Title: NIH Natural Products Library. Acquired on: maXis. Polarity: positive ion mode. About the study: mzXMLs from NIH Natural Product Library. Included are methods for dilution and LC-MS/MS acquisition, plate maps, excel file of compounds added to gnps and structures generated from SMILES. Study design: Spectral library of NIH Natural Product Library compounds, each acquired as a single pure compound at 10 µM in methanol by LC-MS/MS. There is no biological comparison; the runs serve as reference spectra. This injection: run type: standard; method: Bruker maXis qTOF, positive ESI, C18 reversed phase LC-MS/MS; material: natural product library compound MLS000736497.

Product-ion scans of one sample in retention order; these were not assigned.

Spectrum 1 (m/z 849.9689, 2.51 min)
strong (>30%): 154.9999 359.9429 415.5080 520.9277 807.9966 808.9847
medium (5-30%): 167.9448 207.0983 234.9579 240.9686 246.9176 299.9444 308.9095 349.9920 375.7472 391.9307 439.9992 451.9597 563.9500 582.1764 655.9862 693.9631

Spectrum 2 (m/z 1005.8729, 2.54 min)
strong (>30%): 546.5018 645.3716 671.6860 677.9902 893.9346 943.9887 944.0327 944.9740
medium (5-30%): 309.9142 720.6527 759.5595 790.9871 945.0847 946.0271 988.6268 1001.9682

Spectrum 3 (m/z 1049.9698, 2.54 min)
strong (>30%): 128.9124 129.0522 130.0515 223.0987 467.9084 729.6505 753.6422 879.4518 1005.9734
medium (5-30%): 188.0516 278.9362 677.9672 679.8079 922.0340 923.0132 952.9196 978.9581 1004.9879 1006.9382 1024.0289 1030.8927 1036.9077

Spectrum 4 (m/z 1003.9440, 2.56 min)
strong (>30%): 464.9515 943.9951
medium (5-30%): 214.2215 241.0026 415.8976 538.8480 686.8884 789.9801 791.6478 792.8129 883.9489 921.9980 939.8492 943.5317 944.0469 944.8953 949.3295 958.0132 1000.2432
weak (<5%): 641.8150

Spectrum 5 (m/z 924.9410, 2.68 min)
strong (>30%): 922.0086
medium (5-30%): 677.9734 789.9908 923.0106
weak (<5%): 321.9292 453.9475 565.9614 657.9693 678.9748

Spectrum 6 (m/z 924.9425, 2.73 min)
strong (>30%): 922.0102 923.0110
medium (5-30%): 453.9521 565.9628 677.9735 789.9872
weak (<5%): 247.9314 545.9527 566.9435 678.9772 791.0038 922.1572

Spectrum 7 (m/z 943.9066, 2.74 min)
strong (>30%): 119.1104 276.9562 355.1120 424.4772 442.4833 480.4722 657.9644 680.4376 686.8168 689.8660 735.6799 902.0173
medium (5-30%): 264.3199 695.9164 769.9904 887.2021

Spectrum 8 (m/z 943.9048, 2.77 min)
strong (>30%): 164.9209 167.0486 204.0686 309.0642 386.4706 444.4783 457.8310 566.8284 626.7383 711.8455 827.0551 901.9338 922.0304 934.4963 937.9733
medium (5-30%): 173.0932

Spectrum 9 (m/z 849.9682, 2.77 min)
strong (>30%): 144.1829 204.0572 339.9395 359.9550 431.9310 474.7575 495.9366 524.9474 583.9703 713.3489 807.9875 809.9948
medium (5-30%): 411.9469 463.2720 480.0100 537.1091 563.9703 585.9726 595.2972 675.9772 677.0056 809.0062

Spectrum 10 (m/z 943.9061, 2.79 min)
strong (>30%): 133.9800 330.1917 330.3472 451.9779 480.4767 503.8879 507.4994 520.8518 534.1154 546.9034 578.9173 661.9548 668.8696 672.9056 677.7928 750.0973 778.0242 891.1011 897.8803
medium (5-30%): 327.1934 451.4830 940.9927

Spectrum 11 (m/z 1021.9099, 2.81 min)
strong (>30%): 135.0048 171.0539 526.8598 529.4896 531.5018 578.7546 594.8022 663.0460 684.7482 714.6838 789.9655 807.9430 943.9934 944.9944 997.4345
medium (5-30%): 477.0977 487.9256 809.1257 845.6908 921.9884 969.5627 1008.2109

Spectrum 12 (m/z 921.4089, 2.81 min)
strong (>30%): 565.9598 677.9792 789.9890
medium (5-30%): 229.9220 236.9547 256.9659 321.9281 339.9481 341.9359 433.9366 451.9517 453.9473 454.9347 545.9571 563.9756 566.9456 657.9715 675.9843 678.9720 769.9818 790.9895 791.9995

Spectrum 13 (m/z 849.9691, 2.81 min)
strong (>30%): 807.9924
medium (5-30%): 162.8599 245.9124 247.0028 359.7588 373.8451 492.0179 498.8260 519.4631 543.9615 563.9468 580.1918 656.9722 675.9757 676.9954 695.9955 762.7352 789.9599 806.1169 807.9091 809.0098 810.0146

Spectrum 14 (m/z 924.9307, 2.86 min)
strong (>30%): 922.0092 923.0113
medium (5-30%): 565.9641 677.9758 789.9845
weak (<5%): 229.9225 247.9308 321.9289 339.9339 341.9317 433.9388 453.9518 454.9413 566.9529 657.9675 678.9679 678.9849 790.9936 922.1570

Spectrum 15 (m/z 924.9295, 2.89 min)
strong (>30%): 922.0082
medium (5-30%): 565.9571 677.9727 789.9892 923.0115
weak (<5%): 250.9108 321.9271 339.9359 341.9315 433.9409 543.9537 790.9862

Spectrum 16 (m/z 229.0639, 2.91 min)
strong (>30%): 118.9933 143.9966 150.9686 151.0395 173.9059
medium (5-30%): 180.9086

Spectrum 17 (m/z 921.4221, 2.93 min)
strong (>30%): 565.9673 677.9777 789.9884
medium (5-30%): 175.9921 229.9238 238.9535 247.9251 319.9290 321.9254 339.9390 341.9368 431.9380 433.9360 453.9514 545.9529 566.9432 567.9315 657.9637 675.9954 678.9779 680.9781 790.9876

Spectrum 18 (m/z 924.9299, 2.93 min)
strong (>30%): 922.0097 923.0106
medium (5-30%): 565.9653 677.9798 789.9911
weak (<5%): 236.9562 250.9156 321.9254 433.9383 453.9506 790.9900

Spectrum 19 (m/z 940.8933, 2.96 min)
strong (>30%): 173.0330 347.0840 385.2355 436.8046 494.7852 563.8714 565.9763 617.8128 711.7503 728.2665 769.9689 789.9936 796.3606
medium (5-30%): 621.5481

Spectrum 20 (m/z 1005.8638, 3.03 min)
strong (>30%): 266.9309 319.0376 376.1380 526.4996 657.9468 703.7399 707.4773 789.9678 790.0102 943.9844 945.0019 947.7690 964.9394 974.7687
medium (5-30%): 138.1281 501.0019 507.3381 676.3845 753.9176 809.2502 815.9556 881.9703

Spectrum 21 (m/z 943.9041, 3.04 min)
strong (>30%): 115.0345 341.8026 357.2343 439.0952 442.6638 480.4901 498.9818 508.0107 549.8024 553.7150 561.0397 648.8719 686.3794 697.9712 701.7039 793.5944 793.6561 810.1396 881.9943 901.9584 923.6754 931.5306

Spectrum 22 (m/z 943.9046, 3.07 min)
strong (>30%): 386.4632 395.4662 474.7667 507.5133 520.1259 551.8857 556.1576 594.7881 605.9250 636.1252 644.7219 658.0187 677.9489 693.2581 695.3083 711.2781 768.3024 791.0291 794.8285 799.7903 890.0566 940.6517

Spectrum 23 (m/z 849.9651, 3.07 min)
strong (>30%): 100.9942 174.9967 205.0593 659.4591 676.9700 808.0067 809.0057
medium (5-30%): 107.9684 175.9877 248.9208 252.0484 319.9235 444.9824 534.9119 547.0668 552.0026 597.0228 656.0089 656.1006 694.0181 804.6999 808.8375

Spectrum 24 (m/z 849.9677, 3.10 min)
strong (>30%): 348.3274 401.8874 807.9938
medium (5-30%): 204.0603 216.9567 296.9888 299.9249 429.9443 431.9438 443.9293 485.0991 489.8841 539.9637 555.3695 563.6165 563.9803 588.9257 635.9646 666.7977 675.9695 677.8713 691.7394

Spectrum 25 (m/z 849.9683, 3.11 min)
strong (>30%): 428.9544 451.9473 807.9908
medium (5-30%): 153.1231 198.9949 220.9319 226.9235 235.0807 265.9858 297.9360 319.9412 348.9776 470.9325 500.1339 535.2525 596.8039 604.8428 627.0577 655.4992 655.9885 659.7606 808.9993

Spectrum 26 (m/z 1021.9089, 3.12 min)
strong (>30%): 107.9643 169.9864 182.1796 203.0608 226.9505 275.1446 526.5129 548.1238 597.1880 627.7905 663.5793 681.3159 700.3708 785.0681 943.9822 944.3479 1005.9773
medium (5-30%): 187.0521 526.8007 618.1098 692.9811 756.2312

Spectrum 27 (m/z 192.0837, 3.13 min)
strong (>30%): 106.0662 107.0708 117.0540 131.0000 134.0636 134.9887 145.9880 148.0753 149.0868 150.0921 160.0481 181.0710

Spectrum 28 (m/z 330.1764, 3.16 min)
strong (>30%): 161.1375 166.9616 187.0602 210.0853 285.0426 296.1764 298.2555 328.3609
medium (5-30%): 107.1284

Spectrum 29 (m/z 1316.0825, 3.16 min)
strong (>30%): 107.9663 348.9811 395.1948 396.1994
medium (5-30%): 172.1154 175.0312 223.1113 293.8861 386.7760 550.0402 615.3370 642.0463 646.7798 647.2253 681.8404 717.0054 758.7614 926.5079 943.1738 985.3163 1034.1829 1094.0111

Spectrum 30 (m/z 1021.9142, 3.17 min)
strong (>30%): 438.8784 475.8598 749.2095 944.0015
medium (5-30%): 171.0987 246.1122 302.0584 482.8048 488.2246 519.4768 528.5010 529.1180 529.7736 543.9755 583.2446 784.9563 785.8877 858.9550 903.2017 942.0801 944.0663 945.0188

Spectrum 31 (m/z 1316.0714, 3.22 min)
strong (>30%): 395.1944 396.2013
medium (5-30%): 175.8929 204.0630 247.0779 284.0121 315.1042 321.9412 344.0727 350.6673 394.8014 395.3829 397.2020 398.1924 398.2332 456.1466 683.4576 853.8011 944.2193 1031.2859 1032.5325 1091.0841

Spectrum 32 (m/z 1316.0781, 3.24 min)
strong (>30%): 395.1954
medium (5-30%): 258.8801 325.1198 339.0157 343.8918 360.6880 380.8539 388.2334 393.3160 396.1987 397.1937 401.3488
weak (<5%): 135.0048 204.0630 220.0335 268.8398 282.7190 313.0164 324.1195 757.9942 819.0057 923.0706

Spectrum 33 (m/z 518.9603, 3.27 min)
strong (>30%): 150.9662 154.0481 154.9990 156.9540 168.9761 204.0546 205.0650 236.1408 244.9836 307.9775 308.0404 340.9240 348.9666 357.1349 369.7702 408.9880 413.1156 422.2217 453.9668 454.9449 516.2844 517.2028

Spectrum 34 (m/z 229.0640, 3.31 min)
strong (>30%): 105.0399 123.9700 135.9477 151.0371 193.9767
medium (5-30%): 95.0467 108.0181 152.0564 152.9263 165.9886 203.9381

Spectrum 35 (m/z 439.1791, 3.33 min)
strong (>30%): 100.0744 156.1174 172.0685 217.7577 229.0751 229.7382 244.0866 258.0807 258.9543 267.0905 269.1337 282.1038 285.9170 313.8587 324.1304 325.1954 373.1416 383.1723 423.2037 437.2334
medium (5-30%): 295.1910 395.1972

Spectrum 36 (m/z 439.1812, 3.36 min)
strong (>30%): 437.2317
medium (5-30%): 161.0215 175.8561 206.9760 213.0931 224.0697 230.0430 230.0762 236.0735 244.1122 257.1034 289.1160 306.1080 309.0992 324.1234 335.1649 337.2375 339.1405 351.1447 395.1659 423.2201 436.7343

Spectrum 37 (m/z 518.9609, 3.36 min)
strong (>30%): 249.0182 256.8801 277.8516 288.9299 294.9586 301.1324 314.9208 341.2364 343.1912 363.9612 385.7594 390.1181 396.0007 433.9409 454.9449
medium (5-30%): 134.9980 243.9412 292.8979 358.0437 398.9248 475.9644 489.8930

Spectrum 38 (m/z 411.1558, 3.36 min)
strong (>30%): 204.1028 270.1075 351.1806 365.1861 393.1802 394.1893 395.1820 409.2113
medium (5-30%): 107.8465 138.0908 160.1061 162.0509 205.9123 217.1176 232.1031 246.0594 256.0897 257.1002 266.0963 307.0562 317.9724 320.1194

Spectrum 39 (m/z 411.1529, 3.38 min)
strong (>30%): 393.1786 394.1832
medium (5-30%): 196.1362 201.0834 205.1021 223.9207 229.0781 233.0831 236.1713 244.0935 247.0499 270.1063 276.8936 280.1160 295.1397 297.1260 307.1433 321.1595 324.1164 381.1858 382.9502 394.4142

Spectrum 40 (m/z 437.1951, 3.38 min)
strong (>30%): 244.0946 263.0902 270.1172 348.1491 366.1627 411.1962
medium (5-30%): 138.0931 158.1780 213.0799 254.1189 256.0983 258.0839 267.7479 275.1314 311.1743 318.3521 324.1287 326.1291 353.1912 380.1630 382.1834 424.1949

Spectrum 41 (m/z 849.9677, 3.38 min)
strong (>30%): 217.0769 400.0265 426.0249 469.8018 478.0070 523.9408 613.3250 633.5680 675.9879 695.9803 697.6823 808.0048
medium (5-30%): 424.1375 431.9521 459.3273 460.9666 522.8299 538.9653 656.9676 730.0671 806.5074 809.0246

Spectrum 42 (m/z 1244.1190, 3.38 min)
strong (>30%): 395.1944 396.2003
medium (5-30%): 154.0431 166.0552 231.0885 320.3294 324.1196 353.2660 367.1496 375.8489 381.2580 397.2116 653.1526 741.6087 771.2012 872.0347 928.3387 942.9421 958.6696 985.2357 1004.4933 1013.5836

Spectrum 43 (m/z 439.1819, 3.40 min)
strong (>30%): 102.0911 163.0378 229.0789 244.0981 245.1006 251.0930 272.0997 281.1095 282.1101 297.1019 301.0010 319.1123 324.1184 379.1694 423.1845
medium (5-30%): 197.9995 216.0986 253.0667 266.1156 355.1911 384.0530 411.1905

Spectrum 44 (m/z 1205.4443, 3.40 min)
strong (>30%): 417.1768 435.1873
medium (5-30%): 418.1778 419.1814 436.1916 811.3812
weak (<5%): 113.8742 156.0328 170.8515 184.8593 262.8307 281.0951 283.2178 306.3799 312.2388 393.3990 398.6742 413.2591 414.2651 415.7325 416.9613 436.2736

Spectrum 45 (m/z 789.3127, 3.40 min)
strong (>30%): 395.1935 396.1971
medium (5-30%): 367.1622
weak (<5%): 171.1612 173.1692 197.0542 244.1027 263.0932 274.2276 294.1046 308.9420 323.7112 324.1252 336.1855 364.0597 380.0620 380.1590 393.3387 397.2026 398.2332 412.8970 439.2246

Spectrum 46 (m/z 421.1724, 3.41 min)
strong (>30%): 115.0495 169.1209 212.0716 213.0786 244.0968 245.1018 251.0982 258.9381 327.1324 338.1393 393.1810
medium (5-30%): 229.0736 235.0959 278.1164 280.1217 306.1466 318.1106 321.3773 333.1093 366.1701 375.1769 404.2126

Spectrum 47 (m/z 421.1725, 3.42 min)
strong (>30%): 116.9916 136.0799 148.0729 148.9630 201.0834 229.0736 229.9283 244.0939 263.1136 266.0735 278.1269 279.6890 280.1385 282.1098 283.1543 292.1354 298.1285 308.1417 335.1502 348.1528 364.1510 393.1790

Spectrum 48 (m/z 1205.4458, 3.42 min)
strong (>30%): 417.1788 418.1813 435.1889
medium (5-30%): 182.9944 295.0714 328.6786 339.8261 368.1265 413.2509 415.6596 418.2314 418.8589 419.1797 421.4941 435.0969 436.1924 483.1069 547.8492 614.7008 663.5693 764.6167 790.6207

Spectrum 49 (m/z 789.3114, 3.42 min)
strong (>30%): 395.1986 396.1997
medium (5-30%): 188.1998 259.0247 282.9467 315.1574 324.1197 332.9787 337.1643 347.6963 376.1924 394.9203 395.3040 397.1996 405.0374 435.2133 548.9520 570.7827 579.1238 632.9120 670.0906 775.7009

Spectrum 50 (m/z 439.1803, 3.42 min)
strong (>30%): 122.0585 148.0729 163.0633 166.0883 213.0799 218.9987 229.0721 230.0822 244.1021 263.0890 265.1329 282.1292 304.0853 317.1708 324.1268 336.1857 377.8423 378.8875 394.2008 396.1710 409.1933 437.2292

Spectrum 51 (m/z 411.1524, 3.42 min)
strong (>30%): 394.1866 395.1911
medium (5-30%): 95.0680 105.0725 120.0747 136.0892 138.0884 203.0155 227.0405 227.1095 255.1001 263.9871 279.1634 310.1361 317.0964 320.1086 324.9944 336.1711 370.1108 379.1588 393.2097 409.3060

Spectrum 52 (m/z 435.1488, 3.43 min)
strong (>30%): 187.0249 228.0642 236.1377 243.2765 244.0873 256.0992 280.9351 282.1078 293.9750 296.1183 297.1123 313.1152 324.1345 352.1523 360.1706 393.1860 394.1811 409.1745 417.1784
medium (5-30%): 366.6636 370.3253

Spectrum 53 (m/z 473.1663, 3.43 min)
strong (>30%): 395.1955 396.2017
medium (5-30%): 213.0756 227.0885 229.0704 234.0841 244.0993 245.0921 252.0926 253.1079 255.0842 261.9733 264.1100 275.0555 281.1186 291.0921 324.1256 327.7808 338.1370 338.9059 350.1485 368.1659

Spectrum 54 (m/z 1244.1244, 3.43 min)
strong (>30%): 395.1947 396.1964
medium (5-30%): 249.0339 262.0280 287.1904 369.1811 372.8956 388.0768 395.6879 397.2144 629.4821 679.8365 717.6615 743.2789 760.8299 791.6954 853.0225 859.3580 860.6186 888.5850 893.5156 968.1079

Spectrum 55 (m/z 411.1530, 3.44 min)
strong (>30%): 379.1653 394.1849
medium (5-30%): 124.1540 135.1044 148.0754 162.0948 204.0996 242.0757 253.1112 255.0924 265.1122 289.1060 294.1015 297.1364 311.1429 338.1445 339.1493 353.1653 363.1834 366.1552 380.1664 395.1904

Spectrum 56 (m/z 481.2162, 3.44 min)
strong (>30%): 109.1005 119.0520 150.9003 208.9074 252.7346 296.1664 381.9308 443.7242 453.0835 457.7424
medium (5-30%): 163.0329 452.1267

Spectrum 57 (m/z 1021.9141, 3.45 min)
strong (>30%): 107.0338 585.0635 828.3619 943.9891
medium (5-30%): 376.8491 415.9155 466.4221 492.1687 526.4860 542.9138 562.5166 607.8472 621.8912 643.2174 735.0229 873.0313 887.2216 921.9836 944.9848 945.6701 980.5071 985.0739

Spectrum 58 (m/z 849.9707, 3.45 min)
strong (>30%): 807.9936 808.9952
medium (5-30%): 236.9581 248.9210 256.9567 318.8741 350.9659 355.0339 389.9099 451.1751 478.4512 543.9726 583.1396 595.8325 611.0800 648.7560 649.9223 654.5626 694.0291 694.9678 768.8768 809.0431

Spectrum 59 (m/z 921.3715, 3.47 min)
strong (>30%): 677.9734 789.9901
medium (5-30%): 250.9121 259.9436 321.9300 328.9716 330.9521 339.9372 341.9351 342.9211 433.9377 453.9485 454.9360 545.9541 565.9610 566.9624 657.9727 675.9793 678.9653 769.9826 790.9883 791.9963

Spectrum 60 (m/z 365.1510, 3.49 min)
strong (>30%): 119.0846 131.0047 140.0717 145.0183 148.9364 149.0797 160.0736 175.2076 198.9586 214.0845 214.8398 215.0887 234.7607 248.1081 250.0746 250.7360 263.0924 277.1058 278.1238 292.1333 322.1559 351.1599
